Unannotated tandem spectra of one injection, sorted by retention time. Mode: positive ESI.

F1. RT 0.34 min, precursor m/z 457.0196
peak 199.9914 5
peak 204.0248 7
peak 269.0489 20
peak 287.0588 7
peak 295.0219 5
peak 337.0623 53
peak 359.0441 100

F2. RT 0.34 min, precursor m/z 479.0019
peak 164.9198 5
peak 199.9904 15
peak 255.0333 9
peak 269.0489 21
peak 287.0581 6
peak 323.0191 5
peak 337.0350 5
peak 359.0442 77
peak 361.0197 8
peak 381.0263 100

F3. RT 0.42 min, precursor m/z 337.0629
peak 132.0036 10
peak 135.0033 3
peak 138.0528 4
peak 146.0190 3
peak 160.0352 3
peak 175.0456 7
peak 203.0767 13
peak 204.0248 22
peak 217.0027 3
peak 217.0567 4
peak 221.0515 3
peak 221.0874 5
peak 233.0512 5
peak 247.0670 7
peak 261.0468 5
peak 279.0562 15
peak 317.0558 5
peak 337.0622 100

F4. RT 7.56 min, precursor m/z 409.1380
peak 273.1147 5
peak 273.1440 89
peak 323.1006 98
peak 349.1145 4
peak 409.1375 100

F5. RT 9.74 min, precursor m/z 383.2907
peak 81.0705 4
peak 95.0866 5
peak 121.1019 5
peak 315.1913 100
peak 342.2105 14
peak 347.2977 6

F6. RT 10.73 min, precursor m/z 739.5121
peak 219.0654 87
peak 268.1333 42
peak 270.1489 37
peak 275.1277 27
peak 296.1283 82
peak 298.1439 100
peak 314.1386 47
peak 316.1544 17
peak 324.1230 19
peak 326.1387 22
peak 342.1337 57
peak 344.1494 74
peak 360.1444 31
peak 388.1391 34
peak 398.1962 19
peak 406.1498 43
peak 416.2070 22
peak 462.2126 22

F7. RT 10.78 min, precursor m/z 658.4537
peak 187.0756 60
peak 215.0705 100
peak 217.0861 22
peak 219.0654 39
peak 233.0810 54
peak 235.0967 20
peak 243.0654 38
peak 261.0759 50
peak 261.1487 25
peak 263.0916 36
peak 275.1278 28
peak 279.0865 22
peak 289.1436 95
peak 307.0814 40
peak 317.1385 87
peak 335.1492 25
peak 363.2166 33
peak 391.2119 69

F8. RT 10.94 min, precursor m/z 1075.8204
peak 81.0703 7
peak 83.0866 8
peak 89.0603 14
peak 97.1017 12
peak 197.9706 6
peak 198.2034 5
peak 926.8152 7
peak 932.7031 7
peak 1075.8230 100

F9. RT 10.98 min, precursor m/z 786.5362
peak 241.0861 26
peak 243.1017 13
peak 259.0967 14
peak 269.0811 44
peak 271.0968 16
peak 287.0916 41
peak 289.1072 24
peak 315.0865 80
peak 317.1024 15
peak 333.0971 100
peak 343.1540 17
peak 351.1078 29
peak 361.0922 24
peak 371.1492 22
peak 379.1027 39
peak 389.1599 49
peak 435.1656 27
peak 445.2226 41

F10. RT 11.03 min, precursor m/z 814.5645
peak 213.0915 15
peak 227.0705 17
peak 241.0862 57
peak 259.0973 8
peak 269.0811 100
peak 287.0919 19
peak 297.0762 8
peak 315.0867 17
peak 315.1593 18
peak 333.0972 14
peak 343.1544 37
peak 371.1493 20
peak 379.1032 10
peak 389.1604 10
peak 417.2277 31
peak 445.2225 35
peak 491.3006 15
peak 519.2957 26

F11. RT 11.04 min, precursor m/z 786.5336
peak 213.0912 16
peak 227.0704 17
peak 241.0862 60
peak 259.0966 10
peak 269.0811 100
peak 287.0916 21
peak 297.0764 8
peak 315.0865 18
peak 315.1592 16
peak 333.0971 14
peak 343.1543 32
peak 371.1492 18
peak 379.1028 9
peak 389.1595 11
peak 417.2275 23
peak 445.2225 27
peak 491.3003 12
peak 519.2958 19

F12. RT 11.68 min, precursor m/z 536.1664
peak 91.0580 5
peak 149.0451 22
peak 167.0557 23
peak 225.0432 5
peak 239.0952 7
peak 281.0513 17
peak 283.0307 7
peak 299.0620 100
peak 344.9768 12
peak 359.0288 6
peak 415.0370 8

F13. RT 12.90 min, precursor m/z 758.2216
peak 91.0580 16
peak 149.0451 24
peak 167.0556 31
peak 221.0846 11
peak 225.0431 20
peak 227.0224 4
peak 239.0951 23
peak 281.0512 15
peak 283.0307 7
peak 285.0099 11
peak 299.0619 100
peak 344.9767 13
peak 355.0703 10
peak 359.0288 30
peak 415.0371 8
peak 429.0893 5

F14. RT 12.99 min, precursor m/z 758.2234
peak 91.0580 18
peak 149.0451 21
peak 167.0556 30
peak 221.0846 9
peak 225.0430 17
peak 227.0224 4
peak 239.0951 22
peak 281.0512 14
peak 283.0305 7
peak 285.0099 11
peak 299.0619 100
peak 344.9766 13
peak 355.0699 10
peak 359.0287 29
peak 415.0367 7
peak 429.0885 5

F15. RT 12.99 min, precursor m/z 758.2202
peak 91.0580 17
peak 149.0451 23
peak 167.0556 29
peak 221.0847 10
peak 225.0431 20
peak 227.0223 4
peak 239.0951 22
peak 281.0513 15
peak 283.0308 7
peak 285.0099 11
peak 299.0619 100
peak 344.9767 13
peak 355.0702 11
peak 359.0287 29
peak 415.0375 8
peak 429.0891 6

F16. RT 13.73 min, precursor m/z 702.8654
peak 90.9773 42
peak 158.9642 61
peak 226.9517 100
peak 294.9388 5
peak 362.9265 19

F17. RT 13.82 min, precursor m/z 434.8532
peak 90.9773 100
peak 220.9346 81
peak 288.9222 39

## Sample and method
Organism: Mus musculus
MS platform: Q Exactive
Preparation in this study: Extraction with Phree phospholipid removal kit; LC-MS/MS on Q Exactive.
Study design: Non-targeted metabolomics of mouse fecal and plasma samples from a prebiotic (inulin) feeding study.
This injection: treatment: inulin prebiotic; material: plasma; extract: Phree phospholipid removal kit
Data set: Plasma and Fecal Samples
Tags: metabolomics, plasma
